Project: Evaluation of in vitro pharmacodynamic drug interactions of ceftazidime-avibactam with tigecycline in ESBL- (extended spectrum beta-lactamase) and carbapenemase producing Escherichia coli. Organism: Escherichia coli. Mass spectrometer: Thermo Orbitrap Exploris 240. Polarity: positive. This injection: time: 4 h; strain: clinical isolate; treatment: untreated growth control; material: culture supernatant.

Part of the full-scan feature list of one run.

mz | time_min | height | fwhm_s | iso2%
120.0806 | 2.26 | 2.9e6 | 7 | -
219.0795 | 2.26 | 1.0e6 | 8 | -
323.1386 | 2.26 | 9.0e5 | 7 | -
515.3262 | 2.26 | 5.7e5 | 19 | -
120.0653 | 2.27 | 2.3e6 | 190 | -
306.1443 | 2.27 | 1.6e6 | 11 | -
271.1649 | 2.27 | 1.3e6 | 10 | -
280.1671 | 2.27 | 7.8e5 | 6 | -
410.1705 | 2.29 | 1.2e6 | 10 | -
231.1776 | 2.29 | 1.1e6 | 20 | -
289.1391 | 2.29 | 1.1e6 | 13 | -
251.1566 | 2.29 | 1.0e6 | 18 | -
768.5211 | 2.29 | 1.0e6 | 8 | -
229.1609 | 2.29 | 7.8e5 | 16 | -
362.2104 | 2.29 | 6.9e5 | 11 | -
673.4482 | 2.29 | 5.6e5 | 13 | -
136.0615 | 2.31 | 2.1e6 | 7 | -
482.2965 | 2.31 | 1.3e6 | 12 | -
233.1748 | 2.31 | 6.9e5 | 20 | -
780.5212 | 2.31 | 6.0e5 | 15 | -
259.1285 | 2.31 | 5.5e5 | 9 | -
300.1550 | 2.32 | 2.1e6 | 14 | -
514.3228 | 2.32 | 2.1e6 | 30 | -
130.0497 | 2.32 | 1.7e6 | 90 | -
231.1626 | 2.32 | 1.5e6 | 20 | -
203.1388 | 2.32 | 6.6e5 | 41 | -
229.1470 | 2.34 | 8.8e5 | 7 | -
233.1770 | 2.34 | 6.9e5 | 20 | -
377.1450 | 2.35 | 1.5e6 | 7 | -
251.1409 | 2.35 | 1.4e6 | 26 | -
231.1582 | 2.35 | 6.6e5 | 23 | -
465.2466 | 2.35 | 5.8e5 | 12 | -
331.1495 | 2.35 | 5.8e5 | 7 | -
505.3013 | 2.37 | 5.8e6 | 14 | -
99.0915 | 2.37 | 3.4e6 | 5 | -
449.2727 | 2.37 | 8.5e5 | 15 | -
677.4334 | 2.37 | 8.2e5 | 10 | -
539.2850 | 2.37 | 6.2e5 | 13 | -
374.1704 | 2.37 | 5.9e5 | 11 | -
139.0500 | 2.38 | 3.4e6 | 7 | -
245.1766 | 2.38 | 1.7e6 | 17 | -
74.0962 | 2.38 | 9.9e5 | 13 | -
277.1177 | 2.40 | 3.1e6 | 12 | -
245.1743 | 2.40 | 1.1e6 | 6 | -
303.1910 | 2.40 | 9.5e5 | 9 | -
378.2382 | 2.40 | 9.0e5 | 11 | -
755.5088 | 2.40 | 7.8e5 | 8 | -
356.2652 | 2.40 | 7.4e5 | 8 | -
544.3333 | 2.41 | 1.3e6 | 17 | -
553.2284 | 2.41 | 9.8e5 | 8 | -
521.2962 | 2.41 | 8.3e5 | 9 | -
337.2229 | 2.41 | 8.0e5 | 31 | -
561.4043 | 2.41 | 6.3e5 | 21 | -
288.0974 | 2.43 | 1.5e6 | 6 | -
268.1036 | 2.43 | 8.2e5 | 7 | -
658.3992 | 2.43 | 7.4e5 | 18 | -
87.0996 | 2.43 | 7.3e5 | 13 | -
604.3331 | 2.43 | 7.3e5 | 10 | -
245.1775 | 2.45 | 3.8e6 | 7 | -
246.1828 | 2.45 | 3.4e6 | 21 | -
572.4008 | 2.45 | 3.0e6 | 10 | -
247.1926 | 2.45 | 2.5e6 | 22 | -
306.1080 | 2.45 | 2.2e6 | 6 | -
754.5055 | 2.45 | 1.8e6 | 9 | -
550.2862 | 2.45 | 1.6e6 | 6 | -
489.3640 | 2.45 | 1.5e6 | 9 | -
576.3959 | 2.45 | 8.3e5 | 14 | -
525.3753 | 2.45 | 7.9e5 | 7 | -
426.3071 | 2.45 | 7.1e5 | 7 | -
245.1715 | 2.45 | 5.9e5 | 9 | -
199.1803 | 2.46 | 1.9e6 | 22 | -
537.3748 | 2.46 | 9.5e5 | 7 | -
659.4325 | 2.46 | 7.3e5 | 13 | -
61.2968 | 2.48 | 9.3e5 | 21 | -
505.2285 | 2.48 | 6.9e5 | 20 | -
590.3544 | 2.48 | 6.5e5 | 15 | -
376.2227 | 2.49 | 2.9e6 | 12 | -
560.4009 | 2.49 | 2.1e6 | 21 | -
305.1492 | 2.49 | 1.4e6 | 9 | -
209.1283 | 2.49 | 1.2e6 | 14 | -
358.2081 | 2.49 | 1.1e6 | 8 | -
323.1386 | 2.49 | 8.1e5 | 7 | -
231.1584 | 2.49 | 6.6e5 | 4 | -
338.2047 | 2.49 | 5.2e5 | 25 | -
120.0806 | 2.51 | 1.4e6 | 12 | -
360.1946 | 2.51 | 1.3e6 | 5 | -
511.3598 | 2.51 | 5.5e5 | 8 | -
245.1954 | 2.52 | 3.0e6 | 5 | -
657.3957 | 2.52 | 1.7e6 | 19 | -
657.4548 | 2.52 | 1.5e6 | 13 | -
566.3653 | 2.52 | 1.1e6 | 21 | -
228.4169 | 2.52 | 8.6e5 | 23 | -
245.2009 | 2.52 | 8.1e5 | 9 | -
574.4167 | 2.54 | 1.6e6 | 13 | -
118.1225 | 2.54 | 1.4e6 | 9 | -
89.0418 | 2.54 | 7.9e5 | 7 | -
562.3802 | 2.54 | 5.3e5 | 16 | -
558.3854 | 2.55 | 1.6e6 | 16 | -
392.1924 | 2.55 | 1.3e6 | 7 | -
245.2365 | 2.55 | 7.1e5 | 29 | -
435.2574 | 2.55 | 6.5e5 | 10 | -
231.1620 | 2.57 | 9.1e5 | 6 | -
477.2465 | 2.57 | 8.8e5 | 11 | -
76.0391 | 2.57 | 7.1e5 | 95 | -
445.3014 | 2.57 | 5.9e5 | 14 | -
877.5739 | 2.57 | 5.6e5 | 14 | -
268.1289 | 2.58 | 4.2e6 | 9 | -
227.1388 | 2.58 | 3.2e6 | 14 | -
251.1411 | 2.58 | 1.6e6 | 17 | -
580.3815 | 2.58 | 1.0e6 | 9 | -
741.4932 | 2.58 | 9.6e5 | 11 | -
461.2730 | 2.60 | 1.8e6 | 14 | -
253.1571 | 2.60 | 1.5e6 | 35 | -
231.1624 | 2.60 | 1.1e6 | 22 | -
258.1443 | 2.60 | 8.3e5 | 16 | -
658.4570 | 2.60 | 7.3e5 | 12 | -
851.5580 | 2.60 | 6.2e5 | 11 | -
94.0650 | 2.62 | 8.7e5 | 7 | -
498.3279 | 2.62 | 7.0e5 | 13 | -
288.0974 | 2.62 | 6.4e5 | 7 | -
137.0456 | 2.63 | 3.7e6 | 6 | -
306.1081 | 2.63 | 1.3e6 | 6 | -
715.4222 | 2.63 | 9.9e5 | 19 | -
570.3487 | 2.63 | 6.0e5 | 22 | -
578.3653 | 2.65 | 3.4e6 | 22 | -
199.1439 | 2.65 | 2.6e6 | 67 | -
740.4901 | 2.65 | 2.3e6 | 12 | -
183.1126 | 2.65 | 1.6e6 | 13 | -
87.0996 | 2.65 | 8.7e5 | 8 | -
677.4196 | 2.65 | 7.6e5 | 9 | -
252.1473 | 2.66 | 2.9e6 | 35 | 10
766.5057 | 2.66 | 2.8e6 | 16 | -
330.2289 | 2.66 | 2.7e6 | 19 | -
287.1598 | 2.66 | 2.2e6 | 24 | -
468.2446 | 2.66 | 1.0e6 | 17 | -
366.1785 | 2.66 | 1.0e6 | 16 | -
259.1107 | 2.66 | 8.1e5 | 12 | -
385.2806 | 2.66 | 7.6e5 | 9 | -
293.1128 | 2.68 | 3.5e6 | 13 | -
644.4413 | 2.68 | 1.2e6 | 32 | -
228.4185 | 2.68 | 8.0e5 | 13 | -
169.1333 | 2.68 | 7.1e5 | 14 | -
627.3698 | 2.68 | 5.4e5 | 12 | -
251.1586 | 2.69 | 1.8e6 | 30 | -
328.2329 | 2.69 | 1.4e6 | 13 | -
229.1181 | 2.71 | 5.7e6 | 14 | -
556.3696 | 2.71 | 2.7e6 | 35 | -
579.3688 | 2.71 | 1.3e6 | 16 | -
120.0806 | 2.71 | 1.1e6 | 5 | -
233.1769 | 2.71 | 6.6e5 | 12 | -
121.0757 | 2.71 | 5.3e5 | 5 | -
72.0806 | 2.72 | 3.5e6 | 10 | -
643.4378 | 2.72 | 3.1e6 | 34 | -
329.2199 | 2.72 | 2.3e6 | 16 | -
457.2288 | 2.72 | 2.2e6 | 17 | -
653.3856 | 2.72 | 7.1e5 | 17 | -
87.0995 | 2.72 | 6.3e5 | 4 | -
115.0864 | 2.72 | 5.8e5 | 12 | -
251.1417 | 2.74 | 1.5e6 | 26 | -
300.1550 | 2.75 | 1.8e6 | 22 | -
328.2123 | 2.75 | 1.1e6 | 20 | -
521.2235 | 2.75 | 9.5e5 | 10 | -
166.0721 | 2.77 | 1.1e6 | 8 | -
328.2395 | 2.77 | 5.4e5 | 14 | -
245.1493 | 2.79 | 1.5e6 | 20 | -
594.3851 | 2.79 | 6.4e5 | 11 | -
61.0395 | 2.80 | 1.3e6 | 8 | -
229.1469 | 2.80 | 1.0e6 | 43 | -
687.4093 | 2.80 | 5.4e5 | 15 | -
539.3180 | 2.82 | 1.0e6 | 20 | -
254.1171 | 2.82 | 9.6e5 | 33 | -
530.3176 | 2.82 | 5.9e5 | 16 | -
360.1951 | 2.83 | 5.7e6 | 12 | -
251.1568 | 2.83 | 1.7e6 | 34 | -
326.1706 | 2.83 | 1.5e6 | 20 | -
231.1621 | 2.83 | 1.3e6 | 14 | -
578.3179 | 2.83 | 8.2e5 | 9 | -
251.1610 | 2.83 | 7.4e5 | 14 | -
280.1675 | 2.83 | 7.3e5 | 7 | -
280.1671 | 2.85 | 5.1e5 | 8 | -
124.0391 | 2.86 | 1.3e6 | 18 | -
557.3730 | 2.86 | 7.9e5 | 40 | -
272.1390 | 2.86 | 6.3e5 | 12 | -
229.1597 | 2.88 | 2.1e6 | 9 | -
306.1081 | 2.88 | 1.8e6 | 7 | -
247.1187 | 2.88 | 1.6e6 | 19 | -
749.4065 | 2.88 | 9.1e5 | 10 | -
183.1490 | 2.88 | 8.2e5 | 19 | -
288.0975 | 2.88 | 8.0e5 | 7 | -
156.1129 | 2.89 | 1.3e6 | 8 | -
701.4070 | 2.89 | 1.1e6 | 26 | -
253.1537 | 2.89 | 6.4e5 | 7 | -
554.3174 | 2.89 | 5.9e5 | 16 | -
798.4590 | 2.89 | 5.6e5 | 20 | -
251.1364 | 2.89 | 5.3e5 | 6 | -
558.3275 | 2.91 | 2.1e6 | 19 | -
721.3864 | 2.91 | 1.4e6 | 15 | -
164.0704 | 2.91 | 6.6e5 | 9 | -
554.2811 | 2.91 | 6.1e5 | 17 | -
319.2053 | 2.91 | 5.2e5 | 18 | -
104.1068 | 2.94 | 3.5e6 | 6 | -
231.1619 | 2.96 | 1.2e6 | 5 | -
378.2132 | 2.96 | 1.1e6 | 22 | -
741.4279 | 2.96 | 9.0e5 | 10 | -
408.2489 | 2.97 | 6.1e6 | 12 | -
721.4483 | 2.97 | 7.9e5 | 13 | -
240.1016 | 2.99 | 6.0e6 | 12 | -
644.3755 | 2.99 | 1.8e6 | 7 | -
209.1283 | 2.99 | 7.2e5 | 18 | -
206.1173 | 2.99 | 6.3e5 | 11 | -
350.2070 | 3.00 | 5.0e6 | 12 | -
229.1468 | 3.00 | 1.1e6 | 23 | -
245.1282 | 3.00 | 9.9e5 | 9 | -
261.0901 | 3.02 | 4.1e6 | 17 | 5
285.1342 | 3.02 | 3.4e6 | 18 | -
513.2676 | 3.02 | 9.7e5 | 10 | -
735.3910 | 3.02 | 9.1e5 | 11 | -
521.1726 | 3.02 | 8.5e5 | 10 | -
580.3698 | 3.02 | 8.1e5 | 13 | -
719.4325 | 3.02 | 6.5e5 | 14 | -
658.3787 | 3.02 | 6.1e5 | 8 | -
358.1428 | 3.02 | 5.9e5 | 23 | -
636.3954 | 3.02 | 5.5e5 | 8 | -
120.0806 | 3.03 | 2.7e6 | 18 | -
445.3016 | 3.03 | 2.2e6 | 12 | -
622.3799 | 3.03 | 1.9e6 | 11 | -
229.1482 | 3.03 | 9.4e5 | 8 | -
235.1438 | 3.03 | 8.5e5 | 11 | -
251.1431 | 3.03 | 7.3e5 | 5 | -
416.2150 | 3.03 | 6.3e5 | 10 | -
493.2264 | 3.03 | 5.8e5 | 25 | -
525.2701 | 3.05 | 2.4e6 | 17 | -
85.0759 | 3.05 | 1.3e6 | 8 | -
699.3910 | 3.05 | 9.4e5 | 21 | -
624.3962 | 3.05 | 6.4e5 | 12 | -
265.1637 | 3.06 | 7.4e5 | 10 | -
362.2106 | 3.06 | 6.9e5 | 17 | -
189.1020 | 3.06 | 6.0e5 | 10 | -
265.1620 | 3.08 | 6.6e5 | 14 | -
219.1490 | 3.08 | 5.2e5 | 14 | -
556.3334 | 3.09 | 1.2e6 | 15 | -
128.0704 | 3.09 | 7.4e5 | 33 | -
286.1375 | 3.11 | 7.2e5 | 16 | -
318.1445 | 3.11 | 5.5e5 | 10 | -
607.3803 | 3.12 | 8.1e5 | 20 | -
227.1252 | 3.12 | 7.1e5 | 8 | -
287.1711 | 3.14 | 3.6e6 | 10 | -
273.1441 | 3.14 | 6.1e5 | 49 | -
132.1017 | 3.15 | 4.8e6 | 18 | -
396.1949 | 3.15 | 1.7e6 | 13 | -
342.2132 | 3.15 | 1.3e6 | 14 | -
429.2816 | 3.17 | 1.1e6 | 15 | -
229.1485 | 3.19 | 1.0e6 | 11 | -
415.2546 | 3.22 | 1.5e6 | 73 | -
150.0581 | 3.23 | 2.4e6 | 54 | -
84.0806 | 3.23 | 1.2e6 | 23 | -
654.3478 | 3.25 | 5.9e5 | 18 | -
231.1584 | 3.26 | 9.5e5 | 35 | -
165.1020 | 3.26 | 5.2e5 | 17 | -
487.3121 | 3.28 | 1.2e6 | 18 | -
641.4222 | 3.28 | 8.6e5 | 26 | -
229.1641 | 3.28 | 7.0e5 | 24 | -
185.1282 | 3.29 | 1.4e6 | 18 | -
313.1543 | 3.29 | 9.7e5 | 9 | -
619.3438 | 3.29 | 9.2e5 | 17 | -
106.0497 | 3.29 | 7.1e5 | 20 | -
236.1125 | 3.29 | 6.9e5 | 24 | -
173.1282 | 3.29 | 6.6e5 | 37 | -
556.3696 | 3.31 | 2.7e6 | 18 | -
249.0901 | 3.31 | 9.0e5 | 17 | -
132.1017 | 3.34 | 5.1e6 | 9 | -
227.1752 | 3.34 | 8.5e5 | 19 | -
366.1785 | 3.36 | 7.1e5 | 14 | -
213.1596 | 3.37 | 2.7e6 | 38 | -
346.2332 | 3.37 | 2.0e6 | 22 | -
655.4378 | 3.37 | 5.9e5 | 15 | -
305.1491 | 3.39 | 1.7e6 | 17 | -
460.2631 | 3.39 | 9.4e5 | 47 | -
417.2162 | 3.40 | 8.9e5 | 20 | -
231.1583 | 3.40 | 6.8e5 | 6 | -
643.4378 | 3.42 | 2.5e6 | 17 | 8
445.3015 | 3.42 | 1.1e6 | 17 | -
87.0996 | 3.42 | 6.6e5 | 12 | -
665.4197 | 3.42 | 5.6e5 | 13 | -
459.2596 | 3.43 | 3.2e6 | 46 | -
584.3214 | 3.43 | 9.4e5 | 17 | -
297.1263 | 3.45 | 5.5e6 | 26 | 6
231.1620 | 3.46 | 2.9e6 | 14 | -
653.4199 | 3.46 | 1.0e6 | 23 | -
413.2754 | 3.48 | 2.8e6 | 21 | -
545.3733 | 3.48 | 2.3e6 | 31 | -
104.0926 | 3.48 | 5.2e5 | 19 | -
316.2087 | 3.49 | 5.1e5 | 6 | -
534.4216 | 3.51 | 1.3e6 | 8 | -
542.3904 | 3.52 | 6.9e5 | 10 | -
105.1039 | 3.52 | 5.6e5 | 19 | -
437.3692 | 3.54 | 3.1e6 | 9 | -
259.1650 | 3.54 | 1.1e6 | 16 | -
207.2065 | 3.54 | 8.5e5 | 8 | -
435.3536 | 3.54 | 8.2e5 | 7 | -
619.4741 | 3.55 | 1.0e6 | 9 | -
317.2197 | 3.55 | 8.7e5 | 17 | -
73.0838 | 3.55 | 5.1e5 | 7 | -
171.1490 | 3.57 | 3.6e6 | 19 | -
557.4012 | 3.57 | 1.4e6 | 27 | -
364.1862 | 3.57 | 7.9e5 | 9 | -
550.3339 | 3.59 | 3.8e6 | 20 | -
245.1280 | 3.59 | 1.1e6 | 11 | -
651.4064 | 3.60 | 2.3e6 | 13 | -
121.0646 | 3.60 | 1.4e6 | 9 | -
281.0985 | 3.60 | 9.2e5 | 16 | -
138.0911 | 3.60 | 5.7e5 | 7 | -
231.1621 | 3.62 | 5.2e6 | 11 | -
399.2598 | 3.62 | 4.2e6 | 20 | -
338.2044 | 3.62 | 2.3e6 | 30 | -
302.2071 | 3.62 | 2.1e6 | 19 | -
578.3540 | 3.62 | 1.5e6 | 44 | -
532.3696 | 3.62 | 1.3e6 | 15 | -
229.0972 | 3.62 | 9.5e5 | 11 | -
570.3024 | 3.62 | 7.2e5 | 13 | -
564.3382 | 3.63 | 1.7e6 | 16 | -
236.1156 | 3.63 | 8.4e5 | 41 | -
566.3540 | 3.65 | 2.9e6 | 14 | 12
497.2421 | 3.65 | 1.5e6 | 10 | -
354.1785 | 3.65 | 1.4e6 | 29 | -
482.2966 | 3.65 | 1.3e6 | 18 | -
652.4097 | 3.65 | 1.0e6 | 11 | -
106.0497 | 3.65 | 8.0e5 | 18 | -
104.1099 | 3.65 | 5.7e5 | 18 | -
671.3751 | 3.65 | 5.3e5 | 6 | -
72.0793 | 3.66 | 3.6e6 | 20 | -
231.1787 | 3.68 | 4.1e6 | 4 | -
238.1375 | 3.68 | 1.7e6 | 34 | -
231.1236 | 3.68 | 1.3e6 | 22 | -
219.1489 | 3.68 | 1.1e6 | 15 | -
231.1834 | 3.68 | 1.0e6 | 7 | -
279.1333 | 3.68 | 8.3e5 | 19 | -
185.1646 | 3.69 | 4.3e6 | 30 | -
247.1437 | 3.69 | 2.2e6 | 13 | -
585.4070 | 3.69 | 1.4e6 | 9 | -
231.2184 | 3.69 | 1.3e6 | 11 | -
270.2001 | 3.69 | 1.3e6 | 12 | -
629.4219 | 3.69 | 9.3e5 | 19 | -
87.0996 | 3.69 | 9.3e5 | 13 | -
270.1806 | 3.69 | 8.8e5 | 14 | -
598.3227 | 3.69 | 5.4e5 | 18 | -
231.1759 | 3.71 | 5.3e6 | 28 | 70
232.1671 | 3.73 | 5.6e6 | 25 | -
548.3643 | 3.73 | 8.7e5 | 18 | -
231.2199 | 3.73 | 8.4e5 | 15 | -
358.1732 | 3.73 | 7.9e5 | 17 | -
271.1892 | 3.74 | 2.9e6 | 13 | -
461.3327 | 3.74 | 7.7e5 | 17 | -
270.2016 | 3.76 | 2.0e6 | 9 | -
342.2493 | 3.76 | 7.9e5 | 13 | -
67.5485 | 3.76 | 5.1e5 | 6 | -
112.0867 | 3.77 | 3.3e6 | 11 | -
86.0946 | 3.77 | 1.3e6 | 24 | -
522.3368 | 3.77 | 6.7e5 | 8 | -
253.1520 | 3.77 | 6.4e5 | 15 | -
724.3936 | 3.77 | 5.4e5 | 15 | -
261.1229 | 3.77 | 5.1e5 | 29 | -
461.2422 | 3.79 | 4.0e6 | 20 | -
211.1439 | 3.79 | 2.0e6 | 62 | -
493.2285 | 3.79 | 1.7e6 | 20 | -
639.4185 | 3.79 | 1.3e6 | 9 | -
231.2167 | 3.80 | 1.2e6 | 19 | -
562.3803 | 3.80 | 7.4e5 | 15 | -
560.3282 | 3.80 | 5.4e5 | 19 | -
200.1279 | 3.82 | 1.2e6 | 16 | -
723.3908 | 3.82 | 9.7e5 | 17 | -
259.1284 | 3.82 | 6.5e5 | 24 | -
385.2440 | 3.85 | 3.9e6 | 15 | -
209.1282 | 3.85 | 1.0e6 | 10 | -
352.1629 | 3.85 | 7.6e5 | 11 | -
241.1543 | 3.85 | 7.6e5 | 20 | -
221.0918 | 3.87 | 4.4e6 | 20 | -
350.1739 | 3.87 | 1.6e6 | 40 | -
627.4064 | 3.87 | 1.6e6 | 14 | -
175.0863 | 3.90 | 5.2e5 | 11 | -
613.3905 | 3.90 | 5.2e5 | 15 | -
542.3539 | 3.91 | 1.9e6 | 18 | -
221.1031 | 3.91 | 1.1e6 | 17 | -
196.0965 | 3.91 | 6.0e5 | 16 | -
160.1330 | 3.93 | 3.3e6 | 21 | -
120.0806 | 3.93 | 2.1e6 | 11 | -
106.0497 | 3.93 | 8.5e5 | 61 | -
639.4047 | 3.93 | 6.5e5 | 14 | -
271.1762 | 3.94 | 9.9e5 | 17 | -
380.2175 | 3.94 | 6.9e5 | 19 | -
131.1177 | 3.98 | 2.3e6 | 17 | -
543.3574 | 3.98 | 5.6e5 | 16 | -
426.2018 | 3.99 | 1.6e6 | 23 | -
90.0548 | 4.02 | 2.0e6 | 89 | -
442.2654 | 4.02 | 1.5e6 | 21 | -
548.2835 | 4.02 | 1.1e6 | 26 | -
779.5119 | 4.02 | 6.2e5 | 18 | -
532.3094 | 4.04 | 1.5e6 | 26 | -
454.2653 | 4.05 | 7.2e5 | 20 | -
70.0637 | 4.07 | 3.4e6 | 16 | -
